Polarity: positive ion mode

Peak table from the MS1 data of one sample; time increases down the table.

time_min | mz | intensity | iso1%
0.08 | 130.973 | 3.4e1 | -
0.09 | 137.964 | 6.1e0 | -
0.10 | 201.012 | 1.7e1 | -
0.11 | 139.976 | 2.5e1 | -
0.13 | 128.955 | 3.6e1 | -
0.14 | 111.024 | 1.0e1 | -
0.15 | 117.936 | 1.3e1 | -
0.16 | 297.101 | 5.1e0 | -
0.17 | 117.941 | 2.0e1 | -
0.17 | 185.995 | 1.5e1 | -
0.18 | 303.892 | 7.1e0 | -
0.18 | 107.958 | 5.1e0 | -
0.19 | 241.889 | 1.5e1 | -
0.19 | 258.893 | 1.2e1 | -
0.19 | 118.947 | 9.6e0 | -
0.19 | 115.969 | 9.1e0 | -
0.20 | 101.977 | 5.1e0 | -
0.23 | 139.966 | 2.0e1 | -
0.24 | 102.094 | 2.2e1 | -
0.25 | 144.961 | 5.5e0 | -
0.25 | 111.978 | 5.2e0 | -
0.28 | 140.972 | 7.1e0 | -
0.28 | 102.958 | 6.1e0 | -
0.29 | 100.937 | 6.1e0 | -
0.30 | 102.097 | 1.8e1 | -
0.32 | 144.971 | 7.3e0 | -
0.33 | 201.016 | 1.2e1 | -
0.34 | 100.511 | 9.1e0 | -
0.35 | 143.966 | 3.1e1 | -
0.35 | 135.951 | 1.2e1 | -
0.36 | 128.957 | 3.6e1 | -
0.36 | 186.964 | 2.3e1 | -
0.38 | 115.971 | 7.1e0 | -
0.39 | 100.933 | 5.1e0 | -
0.40 | 114.977 | 7.8e0 | -
0.41 | 185.987 | 2.1e1 | -
0.41 | 182.991 | 1.2e1 | -
0.41 | 112.959 | 1.1e1 | -
0.43 | 142.973 | 2.3e1 | -
0.43 | 118.945 | 1.8e1 | -
0.44 | 141.003 | 8.7e0 | -
0.44 | 107.078 | 6.1e0 | -
0.46 | 135.951 | 1.4e1 | -
0.46 | 163.949 | 1.0e1 | -
0.46 | 143.964 | 3.1e1 | -
0.47 | 115.964 | 5.8e0 | -
0.48 | 262.874 | 9.1e0 | -
0.49 | 201.017 | 2.3e1 | -
0.49 | 117.939 | 2.1e1 | -
0.51 | 139.969 | 1.9e1 | -
0.52 | 160.985 | 7.1e0 | -
0.52 | 185.990 | 2.0e1 | -
0.52 | 112.961 | 1.0e1 | -
0.53 | 186.962 | 2.1e1 | -
0.56 | 220.044 | 8.1e0 | -
0.56 | 138.975 | 5.1e0 | -
0.57 | 193.925 | 6.1e0 | -
0.60 | 163.944 | 7.1e0 | -
0.60 | 131.986 | 6.1e0 | -
0.61 | 100.933 | 5.1e0 | -
0.62 | 118.944 | 7.4e0 | -
0.62 | 107.957 | 7.1e0 | -
0.63 | 143.966 | 2.6e1 | -
0.63 | 135.950 | 1.7e1 | -
0.66 | 145.964 | 1.8e1 | -
0.68 | 146.168 | 3.2e1 | -
0.69 | 156.020 | 2.0e1 | -
0.70 | 269.949 | 4.6e1 | -
0.70 | 443.875 | 3.3e1 | -
0.70 | 525.907 | 3.2e1 | -
0.70 | 411.941 | 2.5e1 | -
0.71 | 300.910 | 4.5e1 | -
0.71 | 327.906 | 3.8e1 | -
0.71 | 644.850 | 3.1e1 | -
0.71 | 171.073 | 3.0e1 | -
0.71 | 125.043 | 1.1e1 | -
0.72 | 703.794 | 3.7e1 | -
0.72 | 301.904 | 2.9e1 | -
0.72 | 586.812 | 2.1e1 | -
0.72 | 611.891 | 1.0e1 | -
0.72 | 816.755 | 8.3e0 | -
0.73 | 189.103 | 3.5e1 | -
0.73 | 105.008 | 2.9e1 | -
0.74 | 151.954 | 2.2e1 | -
0.78 | 1536.315 | 4.1e1 | -
0.80 | 790.567 | 4.3e1 | -
0.85 | 120.070 | 3.8e1 | -
0.85 | 149.070 | 4.4e1 | -
0.86 | 127.042 | 2.5e1 | -
0.87 | 118.090 | 3.4e1 | -
0.87 | 543.143 | 1.7e1 | -
0.87 | 130.971 | 1.4e1 | -
0.90 | 202.958 | 1.9e1 | -
0.92 | 129.025 | 1.4e1 | -
0.94 | 115.040 | 4.1e1 | -
0.94 | 189.044 | 3.4e1 | -
0.96 | 414.052 | 4.4e1 | -
0.96 | 136.067 | 3.8e1 | -
0.96 | 577.104 | 3.5e1 | -
0.96 | 133.063 | 3.0e1 | -
0.96 | 432.175 | 1.8e1 | -
0.96 | 128.040 | 1.3e1 | -
0.96 | 673.192 | 4.6e1 | -
0.96 | 337.092 | 4.3e1 | -
0.96 | 264.017 | 3.4e1 | -
0.97 | 1139.263 | 3.1e1 | -
0.98 | 531.066 | 4.3e1 | -
0.98 | 874.077 | 2.0e1 | -
0.98 | 405.971 | 1.3e1 | -
1.00 | 460.216 | 4.2e1 | -
1.00 | 495.023 | 3.6e1 | -
1.00 | 486.043 | 1.8e1 | -
1.01 | 433.018 | 2.1e1 | -
1.01 | 130.965 | 6.4e0 | -
1.03 | 320.975 | 6.1e0 | -
1.04 | 349.982 | 1.3e1 | -
1.04 | 603.087 | 7.1e0 | -
1.06 | 174.899 | 1.1e1 | -
1.06 | 111.043 | 6.9e0 | -
1.07 | 159.949 | 1.1e1 | -
1.07 | 141.962 | 2.8e1 | -
1.07 | 293.015 | 9.1e0 | -
1.07 | 215.976 | 7.3e0 | -
1.07 | 499.111 | 7.1e0 | -
1.08 | 115.041 | 1.6e1 | -
1.09 | 558.090 | 6.1e0 | -
1.10 | 333.968 | 1.7e1 | -
1.10 | 101.028 | 8.8e0 | -
1.10 | 544.138 | 8.1e0 | -
1.11 | 334.971 | 1.9e1 | -
1.11 | 102.093 | 1.6e1 | -
1.11 | 114.972 | 7.1e0 | -
1.12 | 321.973 | 3.8e1 | -
1.12 | 148.063 | 3.4e1 | -
1.12 | 143.959 | 1.1e1 | -
1.12 | 131.040 | 6.1e0 | -
1.12 | 363.005 | 2.9e1 | -
1.12 | 361.997 | 1.9e1 | -
1.12 | 260.981 | 7.1e0 | -
1.13 | 139.041 | 1.2e1 | -
1.16 | 158.964 | 1.4e1 | -
1.18 | 159.955 | 7.1e0 | -
1.18 | 130.049 | 2.6e1 | -
1.19 | 114.976 | 1.2e1 | -
1.19 | 143.037 | 1.2e1 | -
1.19 | 321.043 | 5.1e0 | -
1.20 | 104.111 | 4.3e1 | -
1.20 | 383.084 | 1.6e1 | -
1.21 | 245.002 | 1.9e1 | -
1.21 | 127.041 | 1.2e1 | -
1.21 | 233.992 | 6.1e0 | -
1.21 | 297.091 | 6.1e0 | -
1.22 | 102.097 | 1.9e1 | -
1.22 | 202.950 | 1.3e1 | -
1.23 | 259.966 | 1.2e1 | -
1.24 | 396.048 | 2.9e1 | -
1.24 | 152.063 | 2.1e1 | -
1.25 | 157.020 | 2.4e1 | -
1.25 | 143.964 | 1.8e1 | -
1.26 | 129.020 | 1.2e1 | -
1.26 | 305.139 | 5.1e0 | -
1.27 | 229.983 | 1.0e1 | -
1.27 | 139.971 | 6.6e0 | -
1.28 | 155.005 | 1.8e1 | -
1.28 | 127.046 | 1.8e1 | -
1.29 | 261.069 | 2.1e1 | -
1.29 | 115.045 | 1.7e1 | -
1.29 | 382.077 | 1.4e1 | -
1.29 | 101.026 | 1.2e1 | -
1.29 | 407.004 | 1.1e1 | -
1.30 | 136.066 | 3.9e1 | -
1.30 | 433.025 | 6.1e0 | -
1.32 | 275.997 | 2.4e1 | -
1.32 | 175.025 | 6.1e0 | -
1.33 | 130.973 | 1.5e1 | -
1.33 | 182.991 | 6.1e0 | -
1.34 | 189.040 | 1.9e1 | -
1.34 | 114.970 | 8.1e0 | -
1.34 | 158.966 | 2.1e1 | -
1.34 | 113.029 | 1.3e1 | -
1.34 | 222.062 | 1.2e1 | -
1.35 | 128.959 | 2.6e1 | -
1.35 | 113.025 | 1.9e1 | -
1.35 | 142.966 | 1.5e1 | -
1.36 | 357.952 | 1.0e1 | -
1.39 | 113.968 | 3.9e1 | -
1.39 | 111.976 | 5.1e0 | -
1.40 | 209.035 | 7.1e0 | -
1.40 | 155.001 | 1.8e1 | -
1.40 | 273.943 | 1.2e1 | -
1.41 | 261.064 | 1.0e1 | -
1.41 | 114.976 | 1.0e1 | -
1.41 | 467.986 | 7.1e0 | -
1.41 | 101.028 | 6.1e0 | -
1.42 | 406.148 | 7.1e0 | -
1.44 | 152.059 | 1.4e1 | -
1.44 | 117.941 | 7.8e0 | -
1.46 | 114.972 | 7.8e0 | -
1.48 | 127.040 | 6.1e0 | -
1.49 | 125.027 | 4.6e1 | -
1.49 | 113.025 | 4.5e1 | -
1.49 | 227.027 | 3.5e1 | -
1.49 | 451.997 | 2.6e1 | -
1.49 | 187.026 | 1.7e1 | -
1.50 | 189.129 | 2.1e1 | -
1.51 | 201.963 | 3.9e1 | -
1.51 | 442.980 | 3.2e1 | -
1.51 | 673.179 | 2.3e1 | -
1.51 | 289.985 | 1.9e1 | -
1.51 | 391.015 | 1.2e1 | -
1.51 | 335.952 | 3.8e1 | -
1.51 | 381.091 | 1.4e1 | -
1.51 | 426.006 | 6.1e0 | -
1.52 | 229.162 | 3.6e1 | -
1.52 | 277.037 | 2.1e1 | -
1.52 | 202.955 | 1.3e1 | -
1.54 | 156.970 | 5.1e0 | -
1.56 | 188.093 | 1.3e1 | -
1.56 | 149.959 | 5.3e0 | -
1.56 | 104.107 | 1.2e1 | -
1.57 | 643.185 | 1.2e1 | -
1.57 | 114.976 | 1.2e1 | -
1.58 | 297.090 | 5.1e0 | -
1.59 | 145.932 | 8.1e0 | -
1.59 | 193.933 | 7.1e0 | -
1.61 | 130.053 | 3.6e1 | -
1.62 | 228.974 | 3.1e1 | -
1.62 | 211.969 | 2.3e1 | -
1.62 | 143.962 | 2.3e1 | -
1.62 | 117.941 | 1.1e1 | -
1.62 | 263.963 | 8.7e0 | -
1.64 | 158.966 | 3.7e1 | 14
1.67 | 514.137 | 1.5e1 | -
1.67 | 246.148 | 7.1e0 | -
1.67 | 140.956 | 5.5e0 | -
1.68 | 112.969 | 8.1e0 | -
1.69 | 158.964 | 3.9e1 | -
1.69 | 118.943 | 8.1e0 | -
1.70 | 157.020 | 8.1e0 | -
1.71 | 143.965 | 3.0e1 | -
1.72 | 102.093 | 1.5e1 | -
1.72 | 142.968 | 8.6e0 | -
1.73 | 107.080 | 5.1e0 | -
1.75 | 135.950 | 1.6e1 | -
1.75 | 121.074 | 1.2e1 | -
1.75 | 201.969 | 9.1e0 | -
1.76 | 185.990 | 1.4e1 | -
1.76 | 220.039 | 6.3e0 | -
1.78 | 135.944 | 1.3e1 | -
1.78 | 104.108 | 7.5e0 | -
1.78 | 281.071 | 5.9e0 | -
1.78 | 128.957 | 3.3e1 | -
1.78 | 114.973 | 1.4e1 | -
1.78 | 139.029 | 8.1e0 | -
1.79 | 118.948 | 9.5e0 | -
1.79 | 338.111 | 7.1e0 | -
1.79 | 275.994 | 6.1e0 | -
1.80 | 112.969 | 8.1e0 | -
1.80 | 275.903 | 7.3e0 | -
1.81 | 696.090 | 2.0e1 | -
1.81 | 290.577 | 9.1e0 | -
1.81 | 193.930 | 7.1e0 | -
1.81 | 381.102 | 6.7e0 | -
1.82 | 128.954 | 2.7e1 | -
1.82 | 385.101 | 2.6e1 | -
1.83 | 292.022 | 1.2e1 | -
1.83 | 140.966 | 6.1e0 | -
1.83 | 104.112 | 6.0e0 | -
1.84 | 102.096 | 2.1e1 | -
1.84 | 159.969 | 6.1e0 | -
1.85 | 142.969 | 1.3e1 | -
1.85 | 111.028 | 8.9e0 | -
1.86 | 141.003 | 5.1e0 | -
1.87 | 229.157 | 3.7e1 | -
1.87 | 538.134 | 3.5e1 | -
1.87 | 524.196 | 6.1e0 | -
1.87 | 362.996 | 5.1e0 | -
1.88 | 485.120 | 3.0e1 | -
1.88 | 119.052 | 3.0e1 | -
1.88 | 350.034 | 1.1e1 | -
1.88 | 243.052 | 1.1e1 | -
1.88 | 111.974 | 7.1e0 | -
1.88 | 764.083 | 7.1e0 | -
1.88 | 616.172 | 7.1e0 | -
1.89 | 346.068 | 4.4e1 | -
1.89 | 183.092 | 4.3e1 | -
1.89 | 298.577 | 2.5e1 | -
1.89 | 486.121 | 1.7e1 | -
1.89 | 115.965 | 1.1e1 | -
1.89 | 172.973 | 9.1e0 | -
1.89 | 213.988 | 4.2e1 | -
1.89 | 232.008 | 2.3e1 | -
1.89 | 182.970 | 8.1e0 | -
1.90 | 201.970 | 7.1e0 | -
1.90 | 246.151 | 6.4e0 | -
1.91 | 241.161 | 2.7e1 | -
1.92 | 170.049 | 3.5e1 | -
1.92 | 260.168 | 1.6e1 | -
1.92 | 114.970 | 9.9e0 | -
1.93 | 128.956 | 3.4e1 | -
1.93 | 169.017 | 2.6e1 | -
1.94 | 102.096 | 2.3e1 | -
1.94 | 139.970 | 1.0e1 | -
1.94 | 135.953 | 5.1e0 | -
1.94 | 130.973 | 2.6e1 | -
1.97 | 449.232 | 8.1e0 | -
2.01 | 307.590 | 8.1e0 | -
2.01 | 184.992 | 7.1e0 | -
2.01 | 117.939 | 6.9e0 | -
2.02 | 241.154 | 1.7e1 | -
2.03 | 107.075 | 8.1e0 | -
2.05 | 284.105 | 2.8e1 | -
2.05 | 288.210 | 1.7e1 | -
2.06 | 133.110 | 4.6e1 | -
2.06 | 137.060 | 7.1e0 | -
2.06 | 159.963 | 6.1e0 | -
2.07 | 128.952 | 2.8e1 | -
2.08 | 186.958 | 2.0e1 | -
2.09 | 102.020 | 6.2e0 | -
2.09 | 261.046 | 6.1e0 | -
2.10 | 142.964 | 1.2e1 | -
2.10 | 115.972 | 1.0e1 | -
2.11 | 143.964 | 1.3e1 | -
2.12 | 185.993 | 2.0e1 | -
2.12 | 117.936 | 9.1e0 | -
2.13 | 155.004 | 4.0e1 | -
2.13 | 115.966 | 1.3e1 | -
2.14 | 114.976 | 1.3e1 | -
2.15 | 102.094 | 2.4e1 | -
2.16 | 384.014 | 2.0e1 | -
2.16 | 111.970 | 6.1e0 | -
2.16 | 104.104 | 5.1e0 | -
2.18 | 186.964 | 2.2e1 | -
2.19 | 111.023 | 2.0e1 | -
2.19 | 159.971 | 1.0e1 | -
2.20 | 112.020 | 7.1e0 | -
2.20 | 145.050 | 6.1e0 | -
2.21 | 570.154 | 9.1e0 | -
2.22 | 568.153 | 1.8e1 | -
2.22 | 166.093 | 7.8e0 | -
2.24 | 182.984 | 1.8e1 | -
2.24 | 149.955 | 7.2e0 | -
2.25 | 306.049 | 2.2e1 | -
2.25 | 130.048 | 5.1e0 | -
2.27 | 139.966 | 1.1e1 | -
2.28 | 145.934 | 1.1e1 | -
2.29 | 111.024 | 2.7e1 | -
2.29 | 239.103 | 8.1e0 | -
2.30 | 356.029 | 1.8e1 | -
2.30 | 156.964 | 6.0e0 | -
2.30 | 102.018 | 5.6e0 | -
2.31 | 143.966 | 1.5e1 | -
2.31 | 100.512 | 1.1e1 | -
2.31 | 166.090 | 6.1e0 | -
2.32 | 130.970 | 3.3e1 | -
2.32 | 201.013 | 1.9e1 | -
2.33 | 115.968 | 1.3e1 | -
2.33 | 107.074 | 5.2e0 | -
2.33 | 155.004 | 3.6e1 | -
2.34 | 331.212 | 7.1e0 | -
2.35 | 139.038 | 1.0e1 | -
2.36 | 114.971 | 1.3e1 | -
2.37 | 143.965 | 1.5e1 | -
2.38 | 186.967 | 2.5e1 | -
2.40 | 155.008 | 4.1e1 | -
2.40 | 140.959 | 5.1e0 | -
2.41 | 102.095 | 2.4e1 | -
2.41 | 186.960 | 2.2e1 | -
2.41 | 135.945 | 5.1e0 | -
2.41 | 203.056 | 5.1e0 | -
2.43 | 142.970 | 1.6e1 | -
2.44 | 111.975 | 1.5e1 | -
2.44 | 140.992 | 5.1e0 | -
2.44 | 130.973 | 3.9e1 | -
2.45 | 215.152 | 5.1e0 | -
2.46 | 281.119 | 1.3e1 | -
2.46 | 115.965 | 1.2e1 | -
2.46 | 139.993 | 8.1e0 | -
2.48 | 110.021 | 1.0e1 | -
2.48 | 114.978 | 8.6e0 | -
2.50 | 107.078 | 6.1e0 | -
2.51 | 145.932 | 1.2e1 | -
2.51 | 111.992 | 9.1e0 | -
2.51 | 116.075 | 8.1e0 | -
2.55 | 258.892 | 1.1e1 | -
2.55 | 131.054 | 3.3e1 | -
2.55 | 103.058 | 3.1e1 | -
2.55 | 111.022 | 2.6e1 | -
2.59 | 182.984 | 1.6e1 | -
2.60 | 155.005 | 3.4e1 | -
2.60 | 137.065 | 2.7e1 | -
2.60 | 139.967 | 9.1e0 | -
2.61 | 369.116 | 5.1e0 | -
2.62 | 186.961 | 2.6e1 | -
2.62 | 100.508 | 1.0e1 | -
2.62 | 159.970 | 9.5e0 | -
2.63 | 201.014 | 1.9e1 | -
2.63 | 112.019 | 1.4e1 | -
2.63 | 112.968 | 8.1e0 | -
2.65 | 385.120 | 1.2e1 | -
